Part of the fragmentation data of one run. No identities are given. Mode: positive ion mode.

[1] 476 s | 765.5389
- 765.539 (1000)
- 763.418 (30)
- 445.238 (36)
- 387.200 (32)
- 385.182 (26)
- 255.121 (23)
- 235.133 (29)
- 211.095 (26)
- 209.079 (35)
- 197.079 (33)
- 195.104 (27)
- 181.085 (38)
- 137.059 (41)
- 123.042 (40)

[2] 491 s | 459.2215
- 457.353 (1000)
- 299.061 (40)
- 255.123 (82)
- 209.081 (43)
- 197.080 (34)
- 193.086 (49)
- 183.067 (47)
- 181.084 (98)
- 139.075 (34)
- 137.059 (55)
- 123.082 (48)
- 123.043 (108)
- 121.101 (37)
- 97.068 (35)

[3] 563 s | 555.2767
- 552.635 (494)
- 311.145 (310)
- 309.165 (333)
- 295.150 (405)
- 255.120 (318)
- 237.109 (480)
- 209.078 (426)
- 197.078 (371)
- 195.099 (420)
- 181.083 (605)
- 177.089 (417)
- 137.058 (444)
- 123.081 (361)
- 123.042 (1000)

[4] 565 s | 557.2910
- 557.289 (361)
- 555.278 (385)
- 295.151 (395)
- 267.122 (357)
- 255.120 (464)
- 237.108 (437)
- 235.129 (327)
- 209.078 (455)
- 197.079 (446)
- 195.098 (507)
- 181.084 (1000)
- 137.057 (440)
- 123.080 (371)
- 123.041 (961)

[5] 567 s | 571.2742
- 329.158 (681)
- 313.162 (400)
- 311.146 (382)
- 267.119 (342)
- 255.121 (588)
- 237.111 (493)
- 209.077 (704)
- 207.099 (378)
- 197.077 (667)
- 195.099 (468)
- 193.085 (399)
- 181.083 (819)
- 137.059 (371)
- 123.041 (1000)

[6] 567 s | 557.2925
- 313.161 (402)
- 311.145 (319)
- 295.116 (297)
- 267.119 (348)
- 255.120 (385)
- 251.125 (320)
- 237.108 (392)
- 223.094 (363)
- 209.078 (602)
- 197.078 (475)
- 195.101 (385)
- 181.083 (661)
- 137.059 (371)
- 123.041 (1000)

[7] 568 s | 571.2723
- 569.289 (317)
- 329.158 (470)
- 325.163 (292)
- 295.148 (391)
- 255.121 (377)
- 237.108 (558)
- 211.092 (303)
- 209.078 (481)
- 197.078 (481)
- 195.099 (484)
- 181.084 (571)
- 137.058 (517)
- 123.080 (332)
- 123.042 (1000)

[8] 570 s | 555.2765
- 555.276 (376)
- 552.635 (375)
- 295.150 (578)
- 267.119 (337)
- 255.121 (418)
- 251.124 (373)
- 237.110 (639)
- 209.078 (640)
- 195.097 (423)
- 181.084 (673)
- 179.067 (350)
- 137.058 (490)
- 123.081 (413)
- 123.042 (1000)

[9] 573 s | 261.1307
- 261.130 (1000)
- 259.115 (208)
- 167.106 (75)
- 149.094 (56)
- 123.080 (107)
- 121.064 (93)
- 119.083 (102)
- 115.075 (55)
- 101.054 (61)

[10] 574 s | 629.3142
- 627.495 (342)
- 329.156 (859)
- 325.161 (403)
- 323.147 (461)
- 255.121 (666)
- 237.110 (442)
- 223.093 (353)
- 209.078 (647)
- 197.078 (604)
- 193.083 (385)
- 181.084 (830)
- 179.067 (375)
- 137.057 (442)
- 123.042 (1000)

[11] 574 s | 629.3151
- 627.498 (319)
- 341.156 (377)
- 329.158 (1000)
- 325.163 (402)
- 323.148 (341)
- 295.152 (496)
- 255.121 (613)
- 237.110 (460)
- 209.078 (447)
- 197.076 (374)
- 195.100 (385)
- 181.084 (711)
- 137.058 (353)
- 123.042 (633)

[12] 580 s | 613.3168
- 613.319 (368)
- 329.157 (505)
- 313.163 (342)
- 311.148 (407)
- 295.152 (388)
- 255.120 (380)
- 237.110 (391)
- 223.094 (316)
- 209.080 (550)
- 197.079 (406)
- 195.099 (458)
- 181.083 (527)
- 137.058 (414)
- 123.042 (1000)

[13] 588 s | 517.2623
- 515.443 (1000)
- 271.115 (209)
- 255.120 (423)
- 251.126 (253)
- 237.110 (342)
- 211.094 (291)
- 209.079 (283)
- 197.079 (295)
- 195.101 (310)
- 183.064 (276)
- 181.084 (439)
- 137.058 (271)
- 123.080 (360)
- 123.042 (440)

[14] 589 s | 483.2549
- 483.253 (695)
- 295.151 (794)
- 267.121 (401)
- 255.122 (453)
- 237.109 (775)
- 235.132 (388)
- 223.097 (374)
- 209.079 (790)
- 195.099 (561)
- 181.082 (534)
- 179.068 (393)
- 137.058 (421)
- 123.080 (878)
- 123.042 (1000)

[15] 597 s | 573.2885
- 571.469 (564)
- 329.159 (640)
- 311.148 (290)
- 267.120 (301)
- 255.120 (656)
- 237.109 (399)
- 209.079 (466)
- 197.078 (625)
- 181.084 (531)
- 179.068 (268)
- 177.089 (261)
- 137.057 (461)
- 123.081 (480)
- 123.042 (1000)

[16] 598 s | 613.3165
- 611.419 (509)
- 329.155 (680)
- 325.160 (573)
- 313.163 (691)
- 295.151 (635)
- 251.127 (490)
- 237.109 (916)
- 209.080 (742)
- 197.079 (793)
- 195.099 (758)
- 183.063 (486)
- 181.083 (632)
- 137.058 (565)
- 123.042 (1000)

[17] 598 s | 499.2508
- 295.151 (443)
- 255.122 (553)
- 237.110 (737)
- 223.095 (412)
- 209.078 (444)
- 197.078 (577)
- 195.099 (422)
- 181.084 (892)
- 179.105 (396)
- 179.069 (502)
- 177.090 (382)
- 137.057 (505)
- 123.080 (596)
- 123.042 (1000)

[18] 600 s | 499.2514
- 295.151 (426)
- 255.120 (647)
- 251.128 (352)
- 237.109 (398)
- 223.094 (347)
- 209.079 (448)
- 197.078 (482)
- 195.099 (411)
- 193.084 (343)
- 181.083 (821)
- 179.105 (363)
- 177.089 (344)
- 137.058 (457)
- 123.041 (1000)

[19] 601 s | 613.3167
- 613.317 (488)
- 341.158 (533)
- 329.158 (976)
- 311.146 (583)
- 309.131 (432)
- 255.120 (507)
- 237.110 (467)
- 209.078 (615)
- 197.078 (606)
- 195.099 (460)
- 193.084 (475)
- 181.084 (793)
- 137.057 (536)
- 123.042 (1000)

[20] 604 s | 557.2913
- 329.156 (300)
- 313.161 (271)
- 311.146 (348)
- 295.153 (364)
- 255.120 (361)
- 237.110 (542)
- 209.079 (377)
- 197.078 (388)
- 195.100 (458)
- 181.083 (545)
- 179.068 (292)
- 137.057 (449)
- 123.080 (396)
- 123.042 (1000)

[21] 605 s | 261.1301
- 261.130 (1000)
- 259.116 (168)
- 163.114 (60)
- 147.081 (48)
- 137.096 (133)
- 133.102 (51)
- 123.081 (96)
- 119.088 (60)
- 113.059 (47)
- 109.065 (47)
- 107.086 (86)
- 101.058 (74)
- 99.045 (65)
- 95.090 (51)

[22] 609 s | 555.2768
- 552.635 (714)
- 329.159 (338)
- 295.151 (418)
- 293.134 (360)
- 267.122 (347)
- 237.108 (414)
- 235.130 (374)
- 209.078 (629)
- 197.080 (412)
- 195.098 (352)
- 193.084 (338)
- 181.084 (776)
- 123.080 (403)
- 123.041 (1000)

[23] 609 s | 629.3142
- 341.158 (429)
- 329.159 (1000)
- 325.163 (456)
- 323.145 (477)
- 255.121 (434)
- 237.109 (526)
- 209.079 (555)
- 197.077 (555)
- 195.098 (542)
- 181.082 (591)
- 137.058 (457)
- 123.080 (428)
- 123.043 (797)
- 97.065 (422)

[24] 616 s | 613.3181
- 341.160 (376)
- 329.157 (849)
- 311.144 (469)
- 309.129 (398)
- 295.151 (652)
- 255.121 (641)
- 237.110 (454)
- 223.095 (423)
- 209.080 (562)
- 195.099 (452)
- 181.084 (618)
- 137.059 (465)
- 123.082 (395)
- 123.041 (1000)

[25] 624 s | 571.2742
- 329.157 (657)
- 313.162 (497)
- 311.145 (571)
- 295.152 (519)
- 255.119 (499)
- 251.126 (406)
- 237.110 (736)
- 209.078 (598)
- 197.081 (626)
- 195.099 (441)
- 181.084 (1000)
- 137.057 (526)
- 123.080 (510)
- 123.042 (970)

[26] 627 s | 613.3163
- 341.157 (440)
- 329.156 (988)
- 325.163 (447)
- 323.146 (435)
- 311.146 (724)
- 295.152 (496)
- 255.121 (561)
- 237.109 (614)
- 223.094 (550)
- 209.079 (694)
- 197.079 (619)
- 195.100 (604)
- 181.083 (737)
- 123.042 (1000)

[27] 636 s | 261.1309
- 261.130 (1000)
- 259.117 (110)
- 161.096 (74)
- 147.085 (33)
- 139.108 (31)
- 137.096 (50)
- 135.080 (40)
- 123.081 (102)
- 111.079 (45)
- 111.044 (41)
- 97.065 (32)
- 93.072 (33)
- 91.055 (39)
- 83.052 (37)

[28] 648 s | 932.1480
- 932.146 (1000)
- 930.635 (50)
- 929.677 (40)
- 505.339 (52)
- 459.221 (42)
- 389.247 (47)
- 233.176 (40)
- 186.125 (43)
- 179.104 (41)
- 175.132 (84)
- 123.080 (64)
- 123.041 (40)
- 117.092 (107)
- 115.076 (44)

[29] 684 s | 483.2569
- 483.256 (170)
- 481.268 (166)
- 295.152 (187)
- 267.121 (133)
- 237.111 (266)
- 209.077 (151)
- 195.098 (202)
- 181.083 (200)
- 179.069 (150)
- 139.074 (181)
- 137.096 (225)
- 124.087 (1000)
- 123.081 (282)
- 123.043 (302)

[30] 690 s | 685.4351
- 685.436 (1000)
- 381.185 (48)
- 369.188 (58)
- 329.159 (70)
- 255.120 (106)
- 251.128 (61)
- 209.080 (73)
- 197.079 (42)
- 181.084 (80)
- 139.075 (50)
- 137.057 (58)
- 124.087 (48)
- 123.079 (76)
- 123.042 (56)

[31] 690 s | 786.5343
- 664.457 (144)
- 663.453 (374)
- 608.392 (174)
- 607.390 (339)
- 552.332 (163)
- 551.327 (380)
- 496.271 (117)
- 495.269 (295)
- 439.201 (97)
- 255.122 (87)
- 125.092 (83)
- 124.087 (1000)
- 123.083 (71)
- 123.043 (103)

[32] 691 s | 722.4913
- 686.439 (101)
- 685.439 (373)
- 665.465 (67)
- 664.457 (302)
- 663.453 (678)
- 608.395 (382)
- 607.391 (937)
- 553.337 (67)
- 552.334 (343)
- 551.329 (1000)
- 496.269 (277)
- 495.267 (920)
- 439.206 (166)
- 123.082 (71)

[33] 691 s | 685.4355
- 685.436 (1000)
- 381.190 (38)
- 341.157 (32)
- 329.154 (80)
- 325.166 (32)
- 223.094 (36)
- 209.079 (45)
- 197.078 (61)
- 195.100 (38)
- 137.096 (33)
- 137.058 (47)
- 123.080 (38)
- 123.042 (47)
- 97.065 (43)

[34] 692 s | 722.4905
- 686.438 (97)
- 685.435 (380)
- 665.459 (82)
- 664.459 (303)
- 663.453 (588)
- 609.399 (74)
- 608.394 (378)
- 607.391 (981)
- 553.332 (68)
- 552.331 (375)
- 551.328 (971)
- 496.271 (308)
- 495.267 (1000)
- 439.200 (176)

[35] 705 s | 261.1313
- 261.131 (1000)
- 259.116 (257)
- 179.109 (39)
- 149.094 (41)
- 137.098 (54)
- 123.080 (87)

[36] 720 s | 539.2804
- 299.304 (177)
- 295.152 (223)
- 295.115 (236)
- 293.135 (232)
- 283.284 (193)
- 282.280 (1000)
- 281.295 (177)
- 279.120 (171)
- 237.110 (254)
- 223.095 (210)
- 209.078 (167)
- 181.083 (340)
- 177.088 (210)
- 123.042 (312)

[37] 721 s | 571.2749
- 329.156 (510)
- 313.159 (293)
- 311.148 (451)
- 267.121 (287)
- 255.122 (533)
- 237.109 (605)
- 223.095 (364)
- 209.078 (531)
- 197.078 (435)
- 195.101 (378)
- 183.064 (403)
- 181.083 (669)
- 137.056 (498)
- 123.042 (1000)

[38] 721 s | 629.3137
- 341.157 (400)
- 329.157 (1000)
- 325.161 (333)
- 323.147 (378)
- 313.162 (384)
- 311.147 (312)
- 255.123 (443)
- 237.109 (589)
- 223.095 (323)
- 209.079 (525)
- 195.099 (387)
- 181.083 (591)
- 137.057 (399)
- 123.042 (875)

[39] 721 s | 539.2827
- 539.284 (194)
- 537.303 (183)
- 299.305 (177)
- 295.152 (265)
- 283.282 (219)
- 282.279 (1000)
- 251.124 (175)
- 237.109 (210)
- 223.093 (198)
- 193.083 (189)
- 181.083 (240)
- 177.088 (233)
- 137.058 (222)
- 123.041 (277)

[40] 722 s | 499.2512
- 309.168 (414)
- 295.152 (381)
- 255.121 (791)
- 251.124 (336)
- 237.109 (731)
- 235.131 (473)
- 209.079 (510)
- 197.080 (394)
- 195.100 (520)
- 181.084 (721)
- 137.058 (450)
- 123.080 (418)
- 123.041 (1000)
- 121.062 (374)

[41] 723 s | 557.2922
- 557.293 (439)
- 295.153 (356)
- 269.136 (296)
- 251.126 (468)
- 237.110 (406)
- 223.095 (444)
- 209.080 (445)
- 197.079 (453)
- 195.098 (464)
- 193.083 (344)
- 181.084 (901)
- 179.067 (363)
- 137.058 (613)
- 123.042 (1000)

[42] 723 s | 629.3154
- 341.158 (411)
- 329.157 (1000)
- 323.146 (437)
- 313.162 (354)
- 295.152 (403)
- 255.121 (680)
- 237.110 (447)
- 209.080 (586)
- 197.078 (401)
- 195.101 (491)
- 183.062 (374)
- 181.084 (542)
- 137.057 (556)
- 123.041 (619)

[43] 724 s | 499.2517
- 309.166 (349)
- 267.119 (342)
- 255.120 (491)
- 237.110 (590)
- 223.095 (375)
- 209.079 (368)
- 197.078 (512)
- 195.100 (365)
- 193.084 (385)
- 183.063 (332)
- 181.085 (803)
- 179.069 (301)
- 137.057 (341)
- 123.042 (1000)

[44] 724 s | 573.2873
- 571.469 (294)
- 329.157 (1000)
- 313.164 (340)
- 311.147 (360)
- 281.135 (287)
- 255.121 (739)
- 251.125 (287)
- 237.109 (286)
- 209.080 (448)
- 197.078 (542)
- 195.099 (429)
- 181.083 (712)
- 137.058 (514)
- 123.042 (814)

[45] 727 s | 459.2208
- 329.155 (228)
- 269.133 (285)
- 255.120 (1000)
- 221.115 (228)
- 209.079 (236)
- 197.079 (383)
- 195.098 (275)
- 193.085 (252)
- 183.062 (519)
- 181.084 (593)
- 179.066 (262)
- 138.066 (308)
- 137.057 (529)
- 123.042 (926)

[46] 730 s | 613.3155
- 341.156 (349)
- 329.156 (763)
- 313.163 (454)
- 311.147 (583)
- 295.155 (490)
- 255.121 (665)
- 237.110 (631)
- 223.093 (438)
- 209.078 (667)
- 197.077 (542)
- 195.100 (415)
- 181.084 (667)
- 137.057 (520)
- 123.041 (1000)

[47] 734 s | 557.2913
- 329.157 (431)
- 313.163 (406)
- 311.149 (422)
- 295.150 (690)
- 295.116 (352)
- 255.120 (519)
- 237.111 (548)
- 235.131 (387)
- 209.079 (550)
- 197.078 (503)
- 195.102 (490)
- 181.084 (727)
- 137.057 (345)
- 123.042 (1000)

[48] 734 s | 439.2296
- 439.231 (451)
- 437.212 (331)
- 267.120 (446)
- 251.124 (342)
- 237.109 (537)
- 235.132 (293)
- 209.078 (676)
- 197.077 (260)
- 195.099 (270)
- 193.084 (432)
- 181.084 (402)
- 137.059 (346)
- 123.042 (1000)
- 121.063 (253)

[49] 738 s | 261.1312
- 261.130 (1000)
- 259.116 (217)
- 204.105 (50)
- 93.072 (63)

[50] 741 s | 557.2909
- 311.148 (399)
- 295.153 (563)
- 295.115 (324)
- 255.121 (504)
- 237.109 (577)
- 209.078 (690)
- 197.078 (670)
- 195.099 (532)
- 183.064 (327)
- 181.083 (1000)
- 179.104 (319)
- 177.089 (369)
- 137.057 (513)
- 123.042 (996)

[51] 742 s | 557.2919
- 555.275 (429)
- 295.151 (539)
- 267.122 (467)
- 255.122 (648)
- 237.111 (742)
- 209.079 (470)
- 197.078 (665)
- 195.099 (607)
- 183.063 (464)
- 181.084 (895)
- 179.069 (401)
- 177.089 (438)
- 137.057 (669)
- 123.042 (1000)

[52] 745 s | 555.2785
- 555.280 (349)
- 552.636 (661)
- 295.151 (488)
- 295.118 (473)
- 237.110 (566)
- 235.131 (374)
- 209.079 (428)
- 197.078 (341)
- 195.100 (542)
- 193.085 (458)
- 181.083 (560)
- 179.070 (362)
- 137.059 (379)
- 123.042 (1000)

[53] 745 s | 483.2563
- 483.260 (352)
- 481.243 (364)
- 295.151 (420)
- 267.122 (332)
- 237.110 (865)
- 223.094 (344)
- 209.079 (464)
- 195.099 (470)
- 193.084 (346)
- 181.084 (648)
- 179.070 (337)
- 165.051 (316)
- 137.059 (313)
- 123.042 (1000)

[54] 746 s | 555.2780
- 553.296 (284)
- 552.638 (485)
- 311.148 (386)
- 295.153 (451)
- 255.119 (331)
- 253.104 (319)
- 237.110 (520)
- 209.078 (398)
- 197.078 (323)
- 195.100 (338)
- 193.083 (332)
- 181.084 (467)
- 137.056 (336)
- 123.041 (1000)

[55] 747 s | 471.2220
- 469.247 (347)
- 325.164 (217)
- 283.117 (223)
- 267.121 (344)
- 237.107 (287)
- 223.094 (313)
- 221.117 (256)
- 209.078 (1000)
- 207.098 (269)
- 197.079 (396)
- 193.083 (316)
- 181.083 (597)
- 137.057 (282)
- 123.042 (806)

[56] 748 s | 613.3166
- 341.158 (489)
- 329.157 (1000)
- 323.145 (410)
- 313.162 (437)
- 311.147 (495)
- 295.152 (525)
- 255.121 (672)
- 237.110 (604)
- 197.079 (599)
- 195.098 (627)
- 193.083 (428)
- 181.083 (846)
- 137.057 (667)
- 123.042 (907)

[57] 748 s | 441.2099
- 439.231 (333)
- 295.151 (258)
- 267.120 (341)
- 255.119 (413)
- 251.126 (301)
- 237.109 (564)
- 235.130 (260)
- 223.095 (365)
- 209.078 (564)
- 197.077 (476)
- 193.084 (274)
- 181.084 (639)
- 123.042 (1000)
- 121.063 (313)

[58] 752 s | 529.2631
- 295.153 (251)
- 283.116 (287)
- 267.121 (446)
- 255.121 (394)
- 237.111 (427)
- 223.094 (281)
- 209.078 (848)
- 197.078 (463)
- 195.099 (409)
- 193.084 (250)
- 181.084 (673)
- 177.090 (243)
- 137.057 (464)
- 123.042 (1000)

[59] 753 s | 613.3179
- 329.159 (884)
- 313.165 (400)
- 311.145 (434)
- 295.152 (598)
- 255.122 (636)
- 251.125 (391)
- 237.110 (538)
- 223.095 (370)
- 209.078 (425)
- 197.080 (430)
- 195.100 (567)
- 181.084 (733)
- 137.057 (632)
- 123.042 (1000)

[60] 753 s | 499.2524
- 311.147 (328)
- 295.153 (408)
- 255.121 (694)
- 251.128 (333)
- 237.110 (543)
- 235.131 (507)
- 223.094 (486)
- 209.078 (399)
- 197.079 (545)
- 195.100 (507)
- 181.085 (985)
- 179.069 (451)
- 165.054 (324)
- 123.042 (1000)

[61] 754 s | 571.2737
- 329.159 (1000)
- 325.162 (336)
- 295.152 (453)
- 267.123 (423)
- 255.121 (428)
- 251.128 (378)
- 237.111 (571)
- 209.078 (665)
- 197.080 (709)
- 195.101 (309)
- 183.062 (315)
- 181.084 (603)
- 137.057 (442)
- 123.043 (893)

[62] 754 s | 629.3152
- 341.158 (226)
- 329.157 (1000)
- 323.148 (297)
- 311.149 (295)
- 295.153 (265)
- 267.120 (215)
- 255.122 (337)
- 237.108 (280)
- 209.079 (327)
- 197.079 (413)
- 195.101 (279)
- 181.084 (348)
- 137.058 (338)
- 123.042 (651)

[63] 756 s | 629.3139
- 329.156 (1000)
- 325.161 (383)
- 323.147 (309)
- 313.162 (310)
- 311.145 (317)
- 255.121 (304)
- 237.109 (411)
- 209.080 (428)
- 197.078 (419)
- 195.100 (269)
- 193.084 (273)
- 181.084 (565)
- 137.057 (302)
- 123.042 (755)

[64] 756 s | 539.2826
- 295.153 (439)
- 293.136 (411)
- 267.121 (335)
- 251.126 (354)
- 237.111 (628)
- 235.131 (405)
- 223.093 (417)
- 221.116 (356)
- 209.079 (394)
- 195.099 (485)
- 193.084 (393)
- 181.084 (758)
- 179.106 (368)
- 123.042 (1000)

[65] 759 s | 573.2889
- 571.316 (288)
- 329.159 (733)
- 313.162 (396)
- 267.121 (341)
- 255.119 (619)
- 237.111 (463)
- 209.079 (427)
- 197.079 (483)
- 195.099 (571)
- 193.083 (323)
- 183.062 (354)
- 181.084 (700)
- 137.057 (515)
- 123.042 (1000)

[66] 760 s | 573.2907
- 573.293 (270)
- 329.158 (738)
- 267.122 (304)
- 255.122 (406)
- 237.111 (436)
- 223.094 (316)
- 211.095 (260)
- 209.078 (386)
- 197.079 (471)
- 195.099 (340)
- 183.064 (425)
- 181.085 (411)
- 137.058 (578)
- 123.041 (1000)

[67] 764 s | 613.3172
- 341.158 (408)
- 329.156 (667)
- 325.162 (483)
- 311.149 (446)
- 295.151 (584)
- 255.121 (495)
- 237.110 (618)
- 209.079 (663)
- 197.079 (668)
- 195.099 (670)
- 193.084 (382)
- 181.083 (639)
- 137.057 (452)
- 123.042 (1000)

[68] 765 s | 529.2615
- 283.113 (413)
- 281.137 (339)
- 271.116 (301)
- 267.121 (566)
- 255.121 (391)
- 237.111 (398)
- 223.094 (508)
- 209.078 (757)
- 197.079 (590)
- 195.099 (542)
- 193.083 (484)
- 181.084 (503)
- 137.058 (548)
- 123.042 (1000)

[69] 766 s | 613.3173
- 329.159 (1000)
- 313.165 (422)
- 311.147 (699)
- 295.151 (554)
- 293.135 (451)
- 255.120 (430)
- 237.110 (726)
- 223.095 (447)
- 209.078 (704)
- 195.099 (645)
- 183.063 (455)
- 181.083 (779)
- 137.057 (742)
- 123.042 (995)

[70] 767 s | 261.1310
- 261.130 (1000)
- 259.115 (211)
- 123.081 (52)

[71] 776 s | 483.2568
- 483.254 (333)
- 481.281 (382)
- 481.244 (347)
- 255.120 (500)
- 237.111 (993)
- 235.131 (486)
- 223.094 (374)
- 221.116 (305)
- 209.080 (611)
- 195.099 (412)
- 193.084 (353)
- 181.085 (574)
- 123.042 (1000)
- 121.064 (326)

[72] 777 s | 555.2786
- 552.637 (901)
- 295.152 (454)
- 295.117 (369)
- 267.122 (481)
- 255.120 (442)
- 253.106 (429)
- 237.111 (702)
- 209.078 (690)
- 197.079 (453)
- 195.100 (690)
- 193.082 (445)
- 181.084 (870)
- 137.058 (603)
- 123.043 (1000)

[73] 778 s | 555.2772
- 555.276 (359)
- 552.637 (752)
- 295.151 (703)
- 267.119 (343)
- 255.121 (383)
- 237.110 (755)
- 235.131 (339)
- 223.094 (436)
- 209.079 (506)
- 197.080 (505)
- 195.101 (505)
- 181.083 (748)
- 137.057 (512)
- 123.041 (1000)

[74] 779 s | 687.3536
- 685.440 (455)
- 385.186 (440)
- 381.188 (364)
- 369.190 (353)
- 341.158 (387)
- 329.156 (1000)
- 255.122 (750)
- 209.078 (563)
- 197.079 (458)
- 195.099 (473)
- 183.062 (354)
- 181.083 (472)
- 137.058 (466)
- 123.042 (789)

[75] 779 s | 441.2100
- 439.229 (365)
- 267.121 (313)
- 255.121 (551)
- 237.112 (658)
- 223.094 (332)
- 221.116 (280)
- 209.079 (397)
- 197.078 (339)
- 195.099 (344)
- 193.084 (330)
- 183.062 (273)
- 181.084 (409)
- 137.057 (300)
- 123.042 (1000)

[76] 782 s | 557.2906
- 557.295 (319)
- 555.309 (339)
- 555.277 (325)
- 295.152 (411)
- 255.120 (386)
- 251.125 (367)
- 237.111 (405)
- 235.130 (322)
- 209.079 (365)
- 197.079 (477)
- 195.100 (416)
- 181.084 (680)
- 137.057 (434)
- 123.041 (1000)

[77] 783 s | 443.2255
- 443.223 (431)
- 255.119 (627)
- 251.126 (368)
- 237.110 (738)
- 235.132 (313)
- 209.079 (431)
- 197.078 (331)
- 195.100 (443)
- 193.084 (315)
- 183.063 (428)
- 181.083 (759)
- 177.089 (352)
- 137.058 (358)
- 123.042 (1000)

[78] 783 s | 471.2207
- 469.240 (370)
- 325.162 (359)
- 281.136 (323)
- 267.123 (313)
- 265.106 (245)
- 237.112 (335)
- 223.095 (366)
- 209.079 (1000)
- 197.079 (442)
- 195.098 (248)
- 193.083 (315)
- 181.084 (585)
- 179.068 (257)
- 123.041 (762)

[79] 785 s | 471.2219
- 469.241 (522)
- 281.139 (418)
- 267.120 (385)
- 255.120 (292)
- 237.109 (419)
- 223.095 (414)
- 209.078 (1000)
- 207.101 (257)
- 197.079 (320)
- 195.099 (305)
- 193.083 (330)
- 181.084 (620)
- 137.058 (326)
- 123.042 (707)

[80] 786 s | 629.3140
- 627.338 (368)
- 341.160 (398)
- 329.158 (733)
- 325.161 (441)
- 323.148 (369)
- 313.162 (365)
- 255.119 (534)
- 237.110 (455)
- 209.079 (596)
- 197.079 (445)
- 193.085 (355)
- 181.083 (565)
- 137.058 (642)
- 123.042 (1000)

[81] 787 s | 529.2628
- 527.284 (512)
- 527.253 (433)
- 325.163 (396)
- 283.115 (470)
- 267.122 (545)
- 255.121 (529)
- 237.109 (477)
- 211.093 (420)
- 209.079 (973)
- 197.079 (654)
- 195.100 (520)
- 181.084 (566)
- 137.059 (392)
- 123.041 (1000)

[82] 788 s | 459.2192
- 457.281 (295)
- 457.245 (279)
- 329.159 (272)
- 325.162 (284)
- 269.134 (342)
- 255.120 (683)
- 237.111 (307)
- 211.095 (333)
- 209.078 (296)
- 197.078 (538)
- 183.062 (405)
- 181.084 (565)
- 137.058 (474)
- 123.041 (1000)

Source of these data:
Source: Homo sapiens
Acquired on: maXis
Study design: Untargeted LC-MS/MS of human fecal swab extracts to test swab collection and wash extraction for a feeding study. Samples are fecal swabs, run with extraction blanks and standard mixes.
Sample: material: feces (swab extract); extract: 90% ethanol, resuspended in 50% methanol; method: C18 RP-UHPLC, positive ESI, Bruker maXis Impact HD
Project: feeding study
Repository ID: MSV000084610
